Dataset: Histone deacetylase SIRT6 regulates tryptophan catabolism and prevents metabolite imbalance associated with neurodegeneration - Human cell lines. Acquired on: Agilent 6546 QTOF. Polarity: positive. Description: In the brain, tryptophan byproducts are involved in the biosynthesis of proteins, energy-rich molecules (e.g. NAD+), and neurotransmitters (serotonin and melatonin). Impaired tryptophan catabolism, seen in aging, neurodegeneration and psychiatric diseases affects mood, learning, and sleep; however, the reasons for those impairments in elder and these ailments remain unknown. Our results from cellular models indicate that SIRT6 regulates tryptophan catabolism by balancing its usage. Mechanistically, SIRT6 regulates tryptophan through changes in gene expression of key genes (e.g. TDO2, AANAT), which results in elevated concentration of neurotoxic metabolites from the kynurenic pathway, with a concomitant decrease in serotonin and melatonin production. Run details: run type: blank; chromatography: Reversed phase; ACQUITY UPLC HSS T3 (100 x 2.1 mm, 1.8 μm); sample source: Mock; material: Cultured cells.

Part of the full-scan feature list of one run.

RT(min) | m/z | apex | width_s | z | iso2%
9.22 | 994.384 | 1.4e4 | 50 | - | -
9.22 | 894.970 | 1.3e4 | 23 | - | -
9.22 | 918.148 | 1.2e4 | 24 | - | -
9.22 | 994.321 | 1.2e4 | 39 | - | -
9.22 | 967.679 | 1.2e4 | 38 | - | -
9.22 | 813.939 | 1.2e4 | 35 | - | -
9.22 | 994.299 | 1.2e4 | 28 | - | -
9.22 | 967.729 | 1.2e4 | 29 | - | -
9.22 | 967.415 | 1.1e4 | 11 | - | -
9.22 | 895.714 | 1.0e4 | 16 | - | -
9.24 | 198.148 | 5.4e4 | 5 | - | -
9.24 | 852.591 | 2.0e4 | 35 | - | -
9.24 | 832.810 | 1.6e4 | 30 | - | -
9.24 | 795.811 | 1.5e4 | 39 | - | -
9.24 | 873.170 | 1.5e4 | 10 | - | -
9.24 | 778.537 | 1.4e4 | 38 | - | -
9.24 | 253.141 | 1.3e4 | 9 | - | -
9.24 | 778.563 | 1.3e4 | 25 | - | -
9.24 | 942.288 | 1.3e4 | 30 | - | -
9.24 | 895.312 | 9.9e3 | 25 | - | -
9.26 | 283.144 | 5.2e4 | 5 | - | -
9.26 | 172.206 | 4.0e4 | 5 | - | -
9.26 | 795.766 | 1.3e4 | 34 | - | -
9.26 | 761.946 | 1.3e4 | 30 | - | -
9.26 | 916.063 | 1.2e4 | 18 | - | -
9.26 | 991.436 | 1.2e4 | 38 | - | -
9.26 | 813.996 | 1.1e4 | 18 | - | -
9.26 | 857.190 | 1.1e4 | 15 | - | -
9.26 | 873.465 | 1.0e4 | 11 | - | -
9.26 | 872.866 | 9.5e3 | 36 | 3 | -
9.28 | 852.473 | 1.6e4 | 14 | - | -
9.28 | 942.075 | 1.6e4 | 26 | - | -
9.28 | 852.433 | 1.4e4 | 11 | - | -
9.28 | 795.659 | 1.2e4 | 8 | - | -
9.28 | 916.002 | 1.0e4 | 23 | - | -
9.30 | 259.047 | 6.6e4 | 5 | - | -
9.30 | 360.152 | 4.3e4 | 5 | - | -
9.30 | 266.149 | 3.4e4 | 5 | - | -
9.30 | 832.722 | 1.7e4 | 10 | - | -
9.30 | 813.915 | 1.4e4 | 19 | - | -
9.30 | 895.010 | 1.3e4 | 18 | - | -
9.30 | 983.885 | 1.2e4 | 18 | - | -
9.30 | 856.903 | 1.2e4 | 16 | - | -
9.30 | 873.435 | 1.2e4 | 26 | - | -
9.30 | 894.897 | 1.0e4 | 15 | - | -
9.30 | 857.050 | 9.9e3 | 10 | - | -
9.32 | 873.312 | 1.5e4 | 20 | - | -
9.32 | 917.898 | 1.3e4 | 29 | - | -
9.32 | 852.377 | 1.2e4 | 15 | - | -
9.32 | 918.119 | 1.1e4 | 21 | - | -
9.32 | 994.423 | 1.0e4 | 26 | - | -
9.32 | 293.135 | 9.3e3 | 5 | - | -
9.34 | 159.065 | 6.0e4 | 5 | - | -
9.34 | 894.955 | 1.0e4 | 10 | - | -
9.34 | 590.410 | 9.1e3 | 8 | - | -
9.36 | 634.436 | 1.2e4 | 10 | - | -
9.36 | 948.822 | 1.1e4 | 50 | - | -
9.36 | 986.164 | 1.0e4 | 14 | - | -
9.36 | 639.391 | 9.8e3 | 9 | - | -
9.36 | 915.993 | 9.3e3 | 9 | - | -
9.39 | 202.216 | 4.2e4 | 6 | - | -
9.39 | 112.956 | 1.2e4 | 262 | - | -
9.39 | 918.049 | 1.2e4 | 10 | - | -
9.39 | 885.533 | 1.1e4 | 44 | - | -
9.39 | 683.418 | 1.1e4 | 9 | - | -
9.39 | 915.963 | 1.1e4 | 24 | - | -
9.39 | 916.278 | 9.1e3 | 24 | - | -
9.41 | 678.462 | 1.4e4 | 9 | - | -
9.41 | 351.275 | 1.2e4 | 9 | - | -
9.41 | 795.726 | 1.2e4 | 23 | - | -
9.41 | 856.936 | 1.1e4 | 21 | - | -
9.41 | 983.996 | 1.0e4 | 31 | - | -
9.41 | 967.455 | 1.0e4 | 11 | - | -
9.41 | 832.856 | 1.0e4 | 10 | - | -
9.41 | 781.588 | 9.9e3 | 10 | - | -
9.41 | 761.960 | 9.7e3 | 8 | - | -
9.43 | 857.032 | 1.7e4 | 53 | - | -
9.43 | 813.887 | 1.6e4 | 25 | - | -
9.43 | 722.488 | 1.4e4 | 10 | - | -
9.43 | 830.248 | 1.3e4 | 20 | - | -
9.43 | 885.734 | 1.3e4 | 33 | - | -
9.43 | 122.089 | 1.2e4 | 18 | - | -
9.43 | 885.700 | 1.2e4 | 44 | - | -
9.43 | 916.173 | 1.2e4 | 23 | - | -
9.43 | 830.407 | 1.2e4 | 25 | - | -
9.43 | 727.444 | 1.2e4 | 8 | - | -
9.43 | 857.158 | 1.1e4 | 20 | - | -
9.43 | 830.471 | 1.0e4 | 24 | - | -
9.43 | 781.472 | 9.3e3 | 28 | - | -
9.43 | 857.225 | 9.2e3 | 40 | - | -
9.45 | 333.264 | 4.8e4 | 13 | - | -
9.45 | 179.104 | 3.4e4 | 5 | - | -
9.45 | 157.122 | 1.9e4 | 11 | - | -
9.45 | 942.048 | 1.5e4 | 26 | - | -
9.45 | 781.559 | 1.4e4 | 30 | - | -
9.45 | 805.245 | 1.3e4 | 33 | - | -
9.45 | 813.789 | 1.3e4 | 9 | - | -
9.45 | 916.102 | 1.3e4 | 31 | - | -
9.45 | 942.232 | 1.3e4 | 25 | - | -
9.45 | 885.667 | 1.2e4 | 44 | - | -
